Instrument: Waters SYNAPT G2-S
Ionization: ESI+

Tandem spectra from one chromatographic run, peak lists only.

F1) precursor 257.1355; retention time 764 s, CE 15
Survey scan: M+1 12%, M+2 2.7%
#Peak m/z  Rel. Int.
240.0923  4736
216.1216  10000
211.1078  4736
187.0604  3948
173.0697  4211
160.1037  4473
132.0573  4138
108.0582  8687

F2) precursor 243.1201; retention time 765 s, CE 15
#Peak m/z  Rel. Int.
243.1223  5835
233.0148  6040
220.2031  9165
219.2313  5190
201.0728  6875
200.7776  5000
200.1847  5415
198.1321  4792
198.1021  4167
193.8884  3958
190.0997  4995
188.0843  3958
182.1583  10000
179.0698  4375
169.0879  6875
168.8719  7085
162.9509  4375
160.0882  4375
159.1011  4583
145.8321  4167
128.8375  6250
108.0468  3958

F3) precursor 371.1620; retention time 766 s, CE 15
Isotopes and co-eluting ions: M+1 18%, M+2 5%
#Peak m/z  Rel. Int.
360.6709  7046
360.2931  7729
322.6819  10000
294.8024  8408
264.8593  7271
254.9937  3635
240.1131  3408
233.1026  6138
216.0744  8408
205.0882  4546
184.9832  3635
172.8655  6362
170.8744  7271
159.1176  3635
151.8441  3865
144.0782  4773
128.0410  3181
107.9678  6362

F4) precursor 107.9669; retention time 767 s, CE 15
#Peak m/z  Rel. Int.
108.0829  10000

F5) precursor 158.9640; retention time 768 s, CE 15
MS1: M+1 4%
#Peak m/z  Rel. Int.
143.0701  10000
122.0847  5151
115.0172  6365

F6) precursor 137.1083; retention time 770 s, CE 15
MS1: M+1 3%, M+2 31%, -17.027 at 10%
#Peak m/z  Rel. Int.
137.0283  10000
136.1142  5498

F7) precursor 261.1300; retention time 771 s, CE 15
#Peak m/z  Rel. Int.
249.1090  7251
246.1245  4546
193.0736  10000
172.1166  8184
170.9848  6968
160.0853  6968
145.0892  4546
136.0861  6938

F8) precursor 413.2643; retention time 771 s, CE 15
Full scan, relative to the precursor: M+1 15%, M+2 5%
#Peak m/z  Rel. Int.
413.2668  2151
389.4231  1613
373.1553  1505
372.1700  1505
371.1634  10000
260.8624  2151
181.0839  2778
181.0797  1868
149.1636  1827

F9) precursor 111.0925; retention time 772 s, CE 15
#Peak m/z  Rel. Int.
111.0915  10000

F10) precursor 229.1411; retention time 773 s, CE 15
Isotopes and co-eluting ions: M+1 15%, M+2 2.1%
#Peak m/z  Rel. Int.
229.1432  10000
226.8796  3677
222.9773  5449
211.0569  5703
208.7906  2534
198.2108  4436
190.9839  2408
187.9933  2788
174.7836  4817
168.0577  4055
166.0493  3042
162.0076  4944
161.1047  2646
161.0922  7480
159.1495  2661
154.0196  5449
151.0792  3169
149.0852  2788
148.0882  5449
144.8586  2485
129.0454  2661
123.0813  3169

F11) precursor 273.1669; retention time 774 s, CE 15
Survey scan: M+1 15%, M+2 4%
#Peak m/z  Rel. Int.
273.1670  10000
259.0635  1019
231.1022  1019
227.1767  1210
201.0432  955
196.1161  892
190.1329  1274
188.1455  1592
176.1423  3184
167.0746  1274
166.9024  1146
163.1299  2229
158.0797  1083
148.0855  1959
143.0540  1465
139.9115  2421
139.8185  1146
124.0891  2993
121.1007  3250
115.0955  1465
113.0589  1146
105.1345  2612

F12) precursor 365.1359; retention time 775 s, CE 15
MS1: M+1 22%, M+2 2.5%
#Peak m/z  Rel. Int.
365.1358  10000
337.2805  6735
333.3704  7238
228.9433  3742
186.9085  3493
180.9582  4717

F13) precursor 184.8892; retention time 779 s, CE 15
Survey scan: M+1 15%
#Peak m/z  Rel. Int.
169.0389  4324
167.1211  6216
167.0732  5356
162.1021  5942
158.0992  10000
144.0652  6216

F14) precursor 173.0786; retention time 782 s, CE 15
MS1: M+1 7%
#Peak m/z  Rel. Int.
173.0791  5688
158.0814  7646
158.0755  4363
157.0880  8398
157.0773  6401
144.0760  3799
141.0746  10000
133.0754  2800
132.0800  3918
130.0674  3999
117.0574  5000
116.0484  3999
108.0815  3325

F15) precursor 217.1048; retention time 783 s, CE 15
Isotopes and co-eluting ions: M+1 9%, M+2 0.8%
#Peak m/z  Rel. Int.
217.1080  7090
205.0641  4182
174.1305  5093
161.0908  3635
160.1089  6548
159.0915  6177
158.0926  3455
156.0817  2727
151.0249  2910
136.0231  2910
134.0950  2727
134.0724  4182
119.0601  4546
116.0578  8545
106.0645  10000

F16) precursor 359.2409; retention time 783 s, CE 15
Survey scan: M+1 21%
#Peak m/z  Rel. Int.
359.2407  10000
326.9494  466
324.3601  1064
268.2992  820
123.0909  887

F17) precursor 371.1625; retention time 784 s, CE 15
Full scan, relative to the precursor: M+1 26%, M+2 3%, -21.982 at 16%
#Peak m/z  Rel. Int.
371.1648  10000
342.2209  7222
316.0243  5000
314.1984  5278
312.1512  5278
311.2866  5278
289.1091  5278
186.0503  6387

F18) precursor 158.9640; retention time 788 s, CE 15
#Peak m/z  Rel. Int.
157.0900  5210
132.0686  10000
129.0695  2918
120.0696  3125
107.0524  5210

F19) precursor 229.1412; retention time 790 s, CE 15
#Peak m/z  Rel. Int.
229.1434  4385
214.9681  4419
206.9753  4028
186.7818  4939
186.1489  3508
180.0090  5586
168.0692  4548
167.0706  3767
166.9922  5459
164.0893  3638
163.8805  3638
155.8226  3887
149.0728  4158
148.0873  10000
142.0744  5195
137.0923  6235
135.1420  4028
129.9903  4548
116.8502  5068
116.0481  6626
104.9871  5195
100.8890  3767

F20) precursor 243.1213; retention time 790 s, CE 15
#Peak m/z  Rel. Int.
231.0062  3489
215.9430  4883
199.2167  5815
178.8098  5337
175.1030  8140
175.0859  5581
175.0318  3953
174.1268  5562
173.1109  4651
149.9158  4883
148.0919  4187
146.0968  4883
133.0793  6245
130.0669  3489
128.1463  9536
123.0883  7886
120.0831  9067
117.9681  4553
107.0623  10000

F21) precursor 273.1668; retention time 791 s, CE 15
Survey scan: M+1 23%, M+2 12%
#Peak m/z  Rel. Int.
273.1646  6846
258.2219  7710
258.1449  5000
230.1892  3125
230.0785  4583
217.1041  7290
216.1202  5000
202.0953  3125
193.0637  10000
189.1384  8335
180.0775  5835
176.1467  4792
170.0955  3916
159.0921  3958
135.1023  3958
128.0511  2917
121.0911  5396

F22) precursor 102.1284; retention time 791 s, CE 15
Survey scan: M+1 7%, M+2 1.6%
#Peak m/z  Rel. Int.
102.1273  10000

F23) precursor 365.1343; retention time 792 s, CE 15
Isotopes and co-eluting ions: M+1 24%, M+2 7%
#Peak m/z  Rel. Int.
365.1358  8945
315.2945  4912
299.1926  2456
275.3258  2632
201.0734  2456
192.1455  4036
186.2010  10000
180.0670  3333

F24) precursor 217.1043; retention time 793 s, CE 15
#Peak m/z  Rel. Int.
217.1062  5981
217.1023  10000
197.9293  4424
197.8388  5898
191.0669  4690
177.9209  3887
175.9750  4155
163.0301  3618
162.0298  3618
158.0211  3733
148.1814  3752
143.0660  3752
141.0545  4424
139.0109  4946
137.1073  4824
135.1547  7104
133.0779  4290
133.0663  4824
129.9314  5630
128.0948  4824
126.1181  4155
118.8408  5229

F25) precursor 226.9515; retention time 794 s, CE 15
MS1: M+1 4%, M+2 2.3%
#Peak m/z  Rel. Int.
214.1133  2456
213.1483  6841
213.1140  2632
194.1060  2808
190.1368  8071
164.9203  4561
158.0892  4211
148.0865  10000
146.0739  3684
145.0429  4561
141.0684  5088
131.0598  2808
116.8964  2456
107.0637  5415
104.0510  5791

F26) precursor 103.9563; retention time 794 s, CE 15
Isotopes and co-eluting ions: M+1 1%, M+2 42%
#Peak m/z  Rel. Int.
104.1708  10000

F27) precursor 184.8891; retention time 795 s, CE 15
#Peak m/z  Rel. Int.
172.0762  3726
171.0927  6860
171.0740  3726
158.0970  4509
156.0659  2942
147.0900  3726
146.0703  2942
143.0624  5098
131.0574  4314
122.8553  10000
119.0582  3726

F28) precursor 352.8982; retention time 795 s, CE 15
#Peak m/z  Rel. Int.
334.3404  682
334.3136  653
310.1310  511
308.1531  1022
295.0506  938
284.8138  540
282.0426  483
274.1829  398
251.9667  426
231.1449  3210
231.1308  454
231.1158  483
230.1385  10000
218.0352  710
211.1006  483
190.0969  511
188.1133  767
184.8875  1193
148.0866  3010
128.0514  568
124.0901  511
105.0003  1136

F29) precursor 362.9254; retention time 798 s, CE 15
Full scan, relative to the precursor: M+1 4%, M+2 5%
#Peak m/z  Rel. Int.
347.1976  7274
323.1901  10000
296.1102  6363
249.0316  4849
185.0845  4849
158.9648  6363
144.0599  7274

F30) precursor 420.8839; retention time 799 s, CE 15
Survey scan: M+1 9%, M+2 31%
#Peak m/z  Rel. Int.
385.1131  4119
362.2968  4314
355.1531  5293
343.0856  5488
323.1502  3726
278.1432  5293
257.1483  6665
252.0602  3530
242.1397  9609
237.0153  6274
231.1226  3137
230.1435  4119
226.9524  8823
217.0494  6470
190.0954  3137
177.1328  3726
177.0146  3921
158.9648  10000
148.9344  4119
148.1219  3726
118.9712  2942
109.1030  2744

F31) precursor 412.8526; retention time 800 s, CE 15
#Peak m/z  Rel. Int.
396.2539  1370
373.1681  2329
372.1725  5552
371.1655  7231
371.1528  2076
347.1815  1301
333.0922  1918
326.9645  3630
317.0572  2739
294.0380  1576
243.0955  1370
233.9116  1781
190.0999  1165
167.0620  2054
165.0933  1207
151.1233  1781
148.0882  1781
135.0023  2397
125.0718  5630
124.0883  10000
123.1392  2317
107.0602  2781

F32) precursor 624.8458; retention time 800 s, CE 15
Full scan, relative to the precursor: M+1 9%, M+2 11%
#Peak m/z  Rel. Int.
595.2977  906
582.2640  844
395.0714  750
379.1888  938
366.8997  812
352.8905  1589
301.1993  844
287.1231  875
283.2594  1063
254.1431  906
226.9509  8062
220.0672  1156
217.8357  1030
216.9270  3760
216.9202  5552
200.9572  1875
200.8614  1094
189.1396  750
158.9647  10000
158.9262  906
150.9782  1875
130.1588  875

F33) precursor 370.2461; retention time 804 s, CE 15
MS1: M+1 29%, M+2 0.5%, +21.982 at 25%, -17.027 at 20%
#Peak m/z  Rel. Int.
290.8720  5688
272.8689  4575
272.8551  9648
272.7355  4453
270.8500  3730
246.8704  4700
234.8244  4824
229.9220  4946
229.8179  6431
228.8630  4329
225.8973  5439
223.8508  4204
214.9146  10000
186.9230  7915
174.9179  4453
170.9266  4082
170.8849  5688
165.9059  4204
146.9034  4082
142.9351  4700
125.9092  5195
124.0893  8286

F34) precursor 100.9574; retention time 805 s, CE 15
#Peak m/z  Rel. Int.
100.6970  3889
100.1681  10000

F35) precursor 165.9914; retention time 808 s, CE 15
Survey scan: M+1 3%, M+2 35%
#Peak m/z  Rel. Int.
153.0671  8162
110.0352  10000

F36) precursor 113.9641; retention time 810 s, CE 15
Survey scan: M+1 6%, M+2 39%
#Peak m/z  Rel. Int.
110.0992  5000
106.0139  2932
105.0382  10000
100.9834  4631

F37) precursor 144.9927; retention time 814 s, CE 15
#Peak m/z  Rel. Int.
119.0626  9023
117.0563  10000
107.0501  3660
105.9562  5576

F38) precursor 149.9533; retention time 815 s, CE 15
#Peak m/z  Rel. Int.
138.7719  8262
117.9432  6089
111.9702  10000

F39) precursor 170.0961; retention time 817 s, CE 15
#Peak m/z  Rel. Int.
158.0979  10000
150.9222  6156
132.9552  7307
130.9409  5385
100.9307  7571

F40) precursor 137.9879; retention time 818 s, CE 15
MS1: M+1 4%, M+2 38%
#Peak m/z  Rel. Int.
133.4383  4333
133.2593  3167
133.1542  10000
126.1084  3662
122.3915  3667
122.3773  7832
118.7159  9668
118.4089  2666
116.3191  6831
116.2895  3501
113.7772  7500
108.4586  4500
106.4816  2666
104.4774  2500
104.2586  2500
104.1931  3484
103.6912  3501
101.5321  2333
101.0545  2500

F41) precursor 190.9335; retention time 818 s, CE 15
#Peak m/z  Rel. Int.
177.0252  6001
175.1300  7690
132.9040  3076
124.9598  3384
112.9325  10000
108.9618  5693
108.0450  6152
105.9668  3384
103.9609  4922

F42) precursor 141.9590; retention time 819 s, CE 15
#Peak m/z  Rel. Int.
122.0206  4751
113.0968  6001
102.0171  3501
101.1164  10000

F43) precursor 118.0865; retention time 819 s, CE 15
#Peak m/z  Rel. Int.
118.0850  10000

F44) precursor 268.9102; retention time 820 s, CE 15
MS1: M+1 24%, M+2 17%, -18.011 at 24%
#Peak m/z  Rel. Int.
250.9096  3999
240.8279  6602
232.8972  3799
212.8707  4800
209.9410  4600
200.9245  5801
192.8731  6001
184.9389  4199
166.9321  4746
166.8774  5801
157.8896  3000
155.8607  4399
154.0732  2800
151.9240  4556
145.9147  3201
142.9282  4199
137.9644  3799
134.8981  6802
132.9039  10000
112.9033  3176

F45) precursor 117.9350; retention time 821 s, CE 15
#Peak m/z  Rel. Int.
114.8844  781
105.2039  1497
103.6695  1146
103.2959  10000
101.6147  1183
101.3768  989

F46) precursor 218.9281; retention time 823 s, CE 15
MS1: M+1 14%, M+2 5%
#Peak m/z  Rel. Int.
136.9361  2157
136.9293  4082
133.9090  1700
128.0623  1600
120.9625  1400
120.9473  1500
120.9170  3701
118.9195  10000
116.9523  3999
115.9458  3799
114.9570  1801
111.9606  1899

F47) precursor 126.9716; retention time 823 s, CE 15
#Peak m/z  Rel. Int.
103.0827  10000

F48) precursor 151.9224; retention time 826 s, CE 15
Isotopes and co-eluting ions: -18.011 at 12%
#Peak m/z  Rel. Int.
113.9632  10000

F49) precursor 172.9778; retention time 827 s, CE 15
#Peak m/z  Rel. Int.
110.0582  10000

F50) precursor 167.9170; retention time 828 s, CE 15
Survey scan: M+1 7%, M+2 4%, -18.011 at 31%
#Peak m/z  Rel. Int.
153.0686  10000
152.0617  4138
111.4595  6206
105.9650  2585

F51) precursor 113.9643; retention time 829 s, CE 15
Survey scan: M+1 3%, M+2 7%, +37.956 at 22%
#Peak m/z  Rel. Int.
109.1096  5869
108.4635  10000
104.8568  9941
100.5511  6216
100.3732  6558

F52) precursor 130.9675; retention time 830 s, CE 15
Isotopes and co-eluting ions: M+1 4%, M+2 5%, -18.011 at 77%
#Peak m/z  Rel. Int.
100.1397  10000

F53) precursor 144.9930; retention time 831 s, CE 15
#Peak m/z  Rel. Int.
104.0063  10000

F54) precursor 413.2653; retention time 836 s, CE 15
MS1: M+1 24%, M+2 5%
#Peak m/z  Rel. Int.
413.2677  3713
355.7580  3999
340.8623  5142
339.8305  3428
323.8312  4856
321.2852  3142
312.2672  3000
311.8368  4365
303.8510  3000
295.7754  3428
286.2816  4429
284.8463  3286
284.8169  3000
283.8070  3000
270.2716  3286
267.8473  5117
259.8224  4143
249.8375  9858
248.8301  3142
214.9168  3142
188.8619  6714
184.9403  10000

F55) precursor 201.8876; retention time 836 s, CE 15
#Peak m/z  Rel. Int.
161.8852  10000
156.0965  5581
120.9502  6328
116.9757  5210

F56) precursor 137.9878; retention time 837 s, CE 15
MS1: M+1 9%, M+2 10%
#Peak m/z  Rel. Int.
124.1715  4521
122.1154  9741
118.5242  3713
115.6117  6904
115.6004  3809
113.7293  5474
112.0462  6665
111.1569  5239
108.2111  4961
104.5715  6191
103.6540  10000

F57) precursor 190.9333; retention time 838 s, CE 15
#Peak m/z  Rel. Int.
180.8429  4138
150.9162  9312
149.9100  6724
135.0453  4482
134.8931  3103
121.8378  3054
107.0481  10000

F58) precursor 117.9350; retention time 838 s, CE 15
#Peak m/z  Rel. Int.
118.0873  10000

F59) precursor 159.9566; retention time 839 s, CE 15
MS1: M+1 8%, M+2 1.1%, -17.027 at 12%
#Peak m/z  Rel. Int.
139.0521  9556
113.9627  10000

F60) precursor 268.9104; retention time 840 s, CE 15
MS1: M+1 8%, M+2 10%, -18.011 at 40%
#Peak m/z  Rel. Int.
244.9303  3618
236.8391  3831
214.1613  3574
212.8703  4680
210.8858  3831
197.9169  5532
193.8700  7871
192.9125  10000
189.8609  5747
182.0717  9150
169.9654  3831
157.0688  8296
155.8635  3606
150.9110  5957
149.9225  3403
149.9056  4468
148.9248  10000
144.0719  4255
132.9034  5532
131.9161  6807
130.9079  8086
130.9014  4893

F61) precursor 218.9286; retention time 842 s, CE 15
#Peak m/z  Rel. Int.
194.9093  8335
180.9702  4714
178.0508  7222
160.9607  9165
160.0857  6113
142.9317  5557
140.9243  5239
138.9656  6113
136.9328  3889
133.9136  10000
118.9214  9131
118.9176  6704

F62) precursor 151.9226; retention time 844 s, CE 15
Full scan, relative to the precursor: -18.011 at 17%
#Peak m/z  Rel. Int.
152.0624  10000
152.0547  4243
151.0551  8486

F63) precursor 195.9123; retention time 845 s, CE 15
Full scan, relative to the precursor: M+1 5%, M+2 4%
#Peak m/z  Rel. Int.
192.8283  3303
150.9165  1871
138.9639  2751
138.9541  5835
120.9562  2532
113.9637  10000
109.0767  2637
101.8550  3523
